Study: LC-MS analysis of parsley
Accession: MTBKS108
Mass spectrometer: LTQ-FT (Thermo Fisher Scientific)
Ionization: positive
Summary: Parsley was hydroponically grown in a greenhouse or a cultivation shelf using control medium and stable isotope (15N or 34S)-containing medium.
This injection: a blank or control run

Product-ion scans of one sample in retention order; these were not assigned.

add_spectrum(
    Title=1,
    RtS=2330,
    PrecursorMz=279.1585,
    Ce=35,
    productMz=np.array([261.171, 238.073, 204.866, 201.188, 167.031, 148.981]),
    height=np.array([14, 6, 100, 4, 25, 39])
)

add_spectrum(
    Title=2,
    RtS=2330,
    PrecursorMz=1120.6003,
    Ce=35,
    productMz=np.array([1102.326, 1074.799, 1065.790, 1059.508, 990.799, 990.093, 963.871]),
    height=np.array([87, 100, 13, 58, 23, 97, 30])
)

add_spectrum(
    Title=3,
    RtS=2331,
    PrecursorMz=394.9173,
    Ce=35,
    productMz=np.array([385.393, 379.348, 377.660, 376.940, 376.227, 356.182, 354.201, 350.238, 349.321, 338.741, 335.945, 322.400, 298.100, 293.201, 282.127, 271.178, 264.959, 261.304, 225.166, 219.133, 149.099, 146.955, 134.978]),
    height=np.array([94, 26, 29, 100, 30, 5, 76, 7, 21, 56, 7, 34, 5, 12, 28, 6, 13, 5, 5, 8, 7, 14, 5])
)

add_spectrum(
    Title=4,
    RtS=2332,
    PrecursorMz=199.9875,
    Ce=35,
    productMz=np.array([158.899]),
    height=np.array([100])
)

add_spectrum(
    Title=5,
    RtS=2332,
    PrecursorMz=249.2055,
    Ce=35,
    productMz=np.array([231.088, 208.022, 203.015, 175.060, 172.975, 116.985, 114.934, 101.007]),
    height=np.array([11, 7, 5, 12, 100, 11, 34, 10])
)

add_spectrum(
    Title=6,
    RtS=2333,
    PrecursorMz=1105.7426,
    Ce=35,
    productMz=np.array([1089.331, 1085.160, 1062.284, 1025.511]),
    height=np.array([52, 75, 100, 75])
)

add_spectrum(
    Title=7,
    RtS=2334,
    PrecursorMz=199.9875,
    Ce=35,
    productMz=np.array([158.904]),
    height=np.array([100])
)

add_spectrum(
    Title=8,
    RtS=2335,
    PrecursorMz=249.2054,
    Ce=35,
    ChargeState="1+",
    productMz=np.array([230.991, 220.857, 175.056, 173.112, 117.058, 100.969]),
    height=np.array([8, 4, 8, 100, 13, 5])
)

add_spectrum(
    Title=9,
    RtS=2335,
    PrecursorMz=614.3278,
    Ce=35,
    productMz=np.array([605.627, 597.563, 596.351, 595.707, 585.026, 578.576, 571.441, 567.651, 559.136, 557.499, 555.964, 550.977, 540.786, 531.396, 501.003, 500.132, 416.153, 355.203, 329.825, 326.830, 256.112]),
    height=np.array([75, 36, 17, 100, 24, 21, 19, 48, 7, 16, 21, 10, 26, 21, 23, 15, 14, 50, 58, 15, 10])
)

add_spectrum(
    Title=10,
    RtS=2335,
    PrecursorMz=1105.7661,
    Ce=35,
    productMz=np.array([1073.803, 936.207]),
    height=np.array([49, 100])
)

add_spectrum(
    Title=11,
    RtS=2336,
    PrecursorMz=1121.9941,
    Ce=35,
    productMz=np.array([991.257, 990.197, 970.315, 890.132, 879.073, 878.115, 779.537, 778.225, 758.324, 678.161, 646.210]),
    height=np.array([11, 100, 7, 24, 8, 28, 4, 15, 5, 11, 5])
)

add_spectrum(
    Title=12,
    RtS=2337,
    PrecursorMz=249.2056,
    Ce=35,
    productMz=np.array([231.056, 203.101, 192.946, 175.122, 172.932, 116.878, 114.865, 100.966]),
    height=np.array([13, 6, 6, 9, 100, 13, 35, 5])
)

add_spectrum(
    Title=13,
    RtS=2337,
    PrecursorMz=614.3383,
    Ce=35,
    productMz=np.array([604.810, 597.871, 596.820, 595.906, 590.693, 589.901, 579.085, 577.865, 574.753, 569.173, 567.403, 565.803, 559.853, 551.338, 535.097, 526.475, 490.132, 480.739, 466.264, 465.531, 368.962, 285.103]),
    height=np.array([64, 33, 39, 100, 58, 31, 8, 20, 17, 53, 12, 14, 20, 32, 20, 5, 29, 24, 23, 57, 33, 16])
)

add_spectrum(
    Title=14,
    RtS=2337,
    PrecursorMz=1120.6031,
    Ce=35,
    productMz=np.array([1102.723, 1102.092, 990.266, 890.292, 758.352]),
    height=np.array([58, 100, 39, 16, 55])
)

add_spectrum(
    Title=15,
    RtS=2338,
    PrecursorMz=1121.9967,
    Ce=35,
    productMz=np.array([1008.237, 991.161, 990.118, 891.259, 890.079, 879.012, 878.126, 876.271, 790.199, 777.989, 766.900, 678.130, 555.513, 414.066]),
    height=np.array([7, 16, 100, 7, 18, 4, 25, 7, 6, 14, 10, 10, 7, 5])
)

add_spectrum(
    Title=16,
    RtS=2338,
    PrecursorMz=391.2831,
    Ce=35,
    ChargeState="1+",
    productMz=np.array([385.656, 379.006, 375.121, 374.000, 351.054, 347.081, 329.221, 311.052, 303.070, 279.747, 278.942, 261.184, 167.846, 167.081, 149.912, 149.079]),
    height=np.array([8, 4, 17, 15, 8, 8, 8, 12, 7, 12, 9, 13, 10, 29, 32, 100])
)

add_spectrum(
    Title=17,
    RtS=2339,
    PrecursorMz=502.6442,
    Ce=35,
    productMz=np.array([493.804, 493.035, 485.530, 484.852, 482.356, 478.457, 477.808, 472.832, 465.730, 461.010, 460.012, 459.111, 456.815, 456.120, 443.785, 443.030, 414.181, 374.946, 358.221, 353.320, 173.790]),
    height=np.array([22, 34, 9, 100, 22, 8, 11, 13, 25, 11, 10, 16, 12, 24, 30, 26, 7, 13, 5, 15, 18])
)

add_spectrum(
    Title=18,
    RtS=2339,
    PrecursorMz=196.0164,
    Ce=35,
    productMz=np.array([178.159, 154.961, 151.923, 151.039, 139.066, 138.027]),
    height=np.array([6, 63, 7, 4, 15, 100])
)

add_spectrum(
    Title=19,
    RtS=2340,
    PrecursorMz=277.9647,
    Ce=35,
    productMz=np.array([257.091, 254.202, 249.069, 237.048, 236.247, 235.175, 231.051, 216.883, 192.901, 185.124, 178.151, 175.211, 147.074]),
    height=np.array([15, 15, 7, 87, 21, 100, 23, 4, 5, 6, 7, 5, 7])
)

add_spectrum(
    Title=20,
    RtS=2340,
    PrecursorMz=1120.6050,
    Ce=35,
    productMz=np.array([1104.759, 1101.947, 1097.992, 1084.883, 990.392, 946.580, 890.305, 766.296, 554.211, 343.176]),
    height=np.array([38, 35, 16, 35, 46, 21, 42, 21, 14, 100])
)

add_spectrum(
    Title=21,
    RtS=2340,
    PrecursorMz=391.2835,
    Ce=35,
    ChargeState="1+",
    productMz=np.array([374.192, 351.181, 329.299, 315.126, 311.360, 280.092, 279.143, 167.052, 150.045, 149.065]),
    height=np.array([13, 6, 6, 5, 7, 23, 25, 33, 45, 100])
)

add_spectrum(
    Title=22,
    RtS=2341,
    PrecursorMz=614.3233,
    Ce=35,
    productMz=np.array([599.362, 596.664, 595.741, 590.498, 586.623, 582.522, 577.411, 576.790, 574.438, 573.065, 572.437, 569.047, 567.971, 560.053, 555.528, 554.392, 540.699, 525.317, 521.012, 508.945, 482.008, 468.380, 387.663]),
    height=np.array([5, 100, 24, 21, 8, 34, 40, 21, 7, 46, 9, 28, 12, 6, 62, 38, 28, 14, 5, 48, 32, 4, 10])
)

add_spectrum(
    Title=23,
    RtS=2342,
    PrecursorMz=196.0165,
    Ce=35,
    productMz=np.array([154.968, 151.867, 151.102, 139.087, 138.005]),
    height=np.array([73, 8, 4, 18, 100])
)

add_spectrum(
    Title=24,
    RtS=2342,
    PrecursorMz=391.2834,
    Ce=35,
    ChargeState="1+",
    productMz=np.array([382.704, 375.104, 374.075, 372.015, 357.007, 351.211, 350.371, 311.268, 302.717, 280.021, 279.010, 178.201, 166.959, 150.014, 149.077, 142.122]),
    height=np.array([10, 20, 35, 5, 4, 10, 13, 6, 5, 43, 12, 5, 20, 43, 100, 5])
)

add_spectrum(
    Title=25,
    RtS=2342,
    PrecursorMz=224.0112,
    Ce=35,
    productMz=np.array([207.149, 200.841, 196.000, 182.891, 164.910, 153.007]),
    height=np.array([17, 9, 5, 100, 5, 11])
)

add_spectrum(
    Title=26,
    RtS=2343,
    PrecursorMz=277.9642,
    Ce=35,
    productMz=np.array([260.266, 236.840, 235.185, 231.090, 228.164, 172.083]),
    height=np.array([5, 100, 89, 15, 4, 4])
)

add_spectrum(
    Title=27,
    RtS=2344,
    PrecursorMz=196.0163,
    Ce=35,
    productMz=np.array([184.151, 178.059, 154.915, 152.030, 139.034, 137.987, 89.015]),
    height=np.array([8, 9, 80, 7, 19, 100, 4])
)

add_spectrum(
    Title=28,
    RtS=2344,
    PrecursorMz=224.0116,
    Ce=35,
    productMz=np.array([208.070, 207.182, 206.256, 200.837, 183.010, 165.102, 153.127]),
    height=np.array([15, 19, 4, 11, 100, 4, 16])
)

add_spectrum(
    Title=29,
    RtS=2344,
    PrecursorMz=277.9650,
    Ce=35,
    productMz=np.array([260.131, 259.293, 236.891, 235.299, 231.032, 150.982]),
    height=np.array([18, 19, 100, 83, 14, 5])
)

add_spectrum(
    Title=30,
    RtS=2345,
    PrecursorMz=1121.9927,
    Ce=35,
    productMz=np.array([1075.315, 991.262, 990.044, 970.173, 890.169, 879.170, 878.089, 790.056, 778.313, 746.089, 667.059]),
    height=np.array([4, 4, 100, 6, 31, 8, 15, 7, 14, 7, 6])
)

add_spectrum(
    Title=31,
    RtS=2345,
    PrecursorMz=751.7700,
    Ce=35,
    productMz=np.array([751.775, 742.593, 733.733, 733.042, 720.969, 716.492, 715.745, 714.900, 710.454, 709.179, 708.377, 706.270, 672.540, 414.366, 326.652]),
    height=np.array([12, 69, 43, 22, 100, 18, 45, 32, 11, 25, 16, 32, 25, 20, 30])
)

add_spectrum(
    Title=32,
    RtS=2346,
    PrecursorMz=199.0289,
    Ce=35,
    productMz=np.array([157.983, 128.118, 120.987, 114.041, 110.999, 107.104, 100.076, 97.023, 93.038, 82.961, 81.047, 69.057]),
    height=np.array([100, 5, 10, 9, 11, 8, 5, 17, 8, 15, 10, 7])
)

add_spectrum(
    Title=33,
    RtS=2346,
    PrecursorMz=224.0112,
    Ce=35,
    productMz=np.array([208.056, 207.216, 205.212, 200.885, 182.972, 153.084, 152.004]),
    height=np.array([8, 13, 7, 8, 100, 10, 10])
)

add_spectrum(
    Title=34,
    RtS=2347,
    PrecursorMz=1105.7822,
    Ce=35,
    productMz=np.array([1091.498, 1078.832, 1078.078, 1056.824, 1053.087, 1035.556, 1027.315, 976.066, 505.673]),
    height=np.array([68, 9, 10, 91, 96, 100, 24, 38, 76])
)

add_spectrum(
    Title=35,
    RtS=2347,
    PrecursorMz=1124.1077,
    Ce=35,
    productMz=np.array([1122.411, 1095.725, 1091.583, 1087.898, 1068.645, 1057.331, 992.060, 990.631, 881.226]),
    height=np.array([15, 16, 83, 50, 38, 16, 85, 100, 38])
)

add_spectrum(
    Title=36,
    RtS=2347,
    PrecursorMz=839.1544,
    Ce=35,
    productMz=np.array([821.945, 820.631, 804.105, 794.414, 793.212, 730.232]),
    height=np.array([100, 10, 29, 54, 85, 33])
)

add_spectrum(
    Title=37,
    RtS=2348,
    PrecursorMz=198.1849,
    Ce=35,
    productMz=np.array([181.170, 180.059, 163.086, 156.927, 139.064, 138.170, 135.012, 128.053, 124.963, 124.148, 121.085, 114.029, 110.971, 107.040, 99.997, 96.996, 95.053, 92.960, 86.057, 85.032, 83.070, 80.970, 78.951, 72.075, 71.079, 69.002, 66.978]),
    height=np.array([10, 52, 18, 73, 15, 7, 20, 30, 14, 6, 50, 26, 39, 44, 31, 100, 51, 38, 21, 7, 91, 43, 18, 10, 13, 40, 24])
)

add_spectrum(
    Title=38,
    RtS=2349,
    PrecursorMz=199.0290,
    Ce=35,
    productMz=np.array([163.129, 157.991, 128.120, 125.060, 121.093, 113.966, 111.119, 107.011, 99.991, 96.959, 94.968, 93.007, 83.062, 80.949, 79.024, 69.057]),
    height=np.array([4, 100, 8, 4, 10, 7, 11, 11, 7, 19, 12, 9, 21, 8, 5, 10])
)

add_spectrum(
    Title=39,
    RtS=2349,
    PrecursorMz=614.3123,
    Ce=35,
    productMz=np.array([597.615, 596.935, 595.858, 590.515, 579.369, 572.592, 570.864, 569.108, 567.978, 541.485, 533.945, 500.024, 476.291, 469.968, 465.256, 437.093, 420.132, 406.682, 358.288, 248.078]),
    height=np.array([7, 62, 90, 36, 12, 27, 20, 20, 100, 9, 12, 18, 16, 6, 13, 11, 7, 16, 16, 15])
)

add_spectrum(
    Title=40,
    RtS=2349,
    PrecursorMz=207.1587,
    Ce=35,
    productMz=np.array([189.087, 166.126, 150.999, 147.070, 145.077, 133.015, 123.081, 88.998]),
    height=np.array([12, 4, 100, 5, 28, 52, 4, 22])
)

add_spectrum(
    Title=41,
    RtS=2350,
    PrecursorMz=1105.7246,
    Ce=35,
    productMz=np.array([1087.059, 1062.292, 1060.903, 1059.958, 1049.624]),
    height=np.array([94, 100, 63, 41, 43])
)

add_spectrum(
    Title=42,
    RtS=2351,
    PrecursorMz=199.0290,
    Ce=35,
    productMz=np.array([181.111, 157.909, 135.016, 128.078, 125.129, 121.051, 113.959, 111.049, 109.122, 107.046, 100.006, 97.065, 95.038, 93.061, 85.948, 83.032, 80.961, 79.015, 68.901, 67.059]),
    height=np.array([4, 100, 5, 6, 4, 15, 9, 12, 5, 12, 6, 23, 10, 11, 5, 21, 11, 6, 10, 5])
)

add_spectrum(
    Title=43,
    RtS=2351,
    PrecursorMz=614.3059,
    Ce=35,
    productMz=np.array([606.683, 605.539, 599.006, 598.004, 597.060, 596.016, 590.769, 586.059, 583.337, 582.148, 580.101, 577.802, 572.823, 571.135, 567.953, 556.534, 555.353, 552.805, 483.543, 396.854, 358.197, 267.196]),
    height=np.array([39, 19, 68, 49, 69, 100, 46, 29, 11, 7, 14, 64, 22, 18, 69, 12, 29, 27, 18, 24, 43, 9])
)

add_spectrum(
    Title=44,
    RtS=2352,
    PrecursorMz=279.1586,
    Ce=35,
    productMz=np.array([261.114, 243.180, 237.893, 236.783, 221.275, 204.836, 201.136, 167.043, 149.008]),
    height=np.array([20, 5, 14, 6, 5, 100, 6, 39, 35])
)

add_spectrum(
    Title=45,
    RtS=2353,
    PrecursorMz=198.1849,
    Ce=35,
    productMz=np.array([179.997, 163.057, 156.988, 142.120, 139.184, 137.983, 135.003, 128.061, 125.117, 124.136, 121.072, 114.062, 111.126, 109.126, 107.017, 100.008, 96.957, 94.945, 93.050, 86.016, 85.032, 82.949, 80.991, 78.968, 71.988, 70.983, 69.020, 66.972]),
    height=np.array([29, 16, 63, 8, 11, 8, 15, 24, 20, 8, 50, 21, 29, 16, 43, 36, 100, 57, 38, 14, 9, 77, 49, 22, 20, 13, 36, 15])
)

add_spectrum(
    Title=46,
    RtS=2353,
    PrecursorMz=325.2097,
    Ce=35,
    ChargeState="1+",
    productMz=np.array([269.185, 268.179]),
    height=np.array([100, 46])
)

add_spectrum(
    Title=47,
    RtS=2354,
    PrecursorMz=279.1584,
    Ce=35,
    productMz=np.array([261.235, 238.015, 237.063, 204.905, 201.119, 166.967, 149.098]),
    height=np.array([10, 11, 4, 100, 6, 29, 30])
)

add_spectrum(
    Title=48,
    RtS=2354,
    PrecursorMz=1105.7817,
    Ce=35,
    productMz=np.array([1087.245, 1072.891]),
    height=np.array([24, 100])
)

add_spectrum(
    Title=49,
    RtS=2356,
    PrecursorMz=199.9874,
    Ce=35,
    productMz=np.array([158.996]),
    height=np.array([100])
)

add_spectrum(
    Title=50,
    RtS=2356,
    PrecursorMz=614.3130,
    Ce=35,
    productMz=np.array([603.558, 596.612, 595.889, 586.774, 579.120, 575.761, 572.496, 569.024, 568.317, 554.668, 552.201, 550.995, 549.563, 548.857, 521.604, 508.653, 415.270, 403.887]),
    height=np.array([60, 100, 76, 17, 24, 30, 33, 10, 12, 22, 13, 20, 17, 24, 6, 69, 55, 9])
)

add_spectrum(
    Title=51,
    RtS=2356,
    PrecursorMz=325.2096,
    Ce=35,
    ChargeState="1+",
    productMz=np.array([269.175, 268.157]),
    height=np.array([100, 62])
)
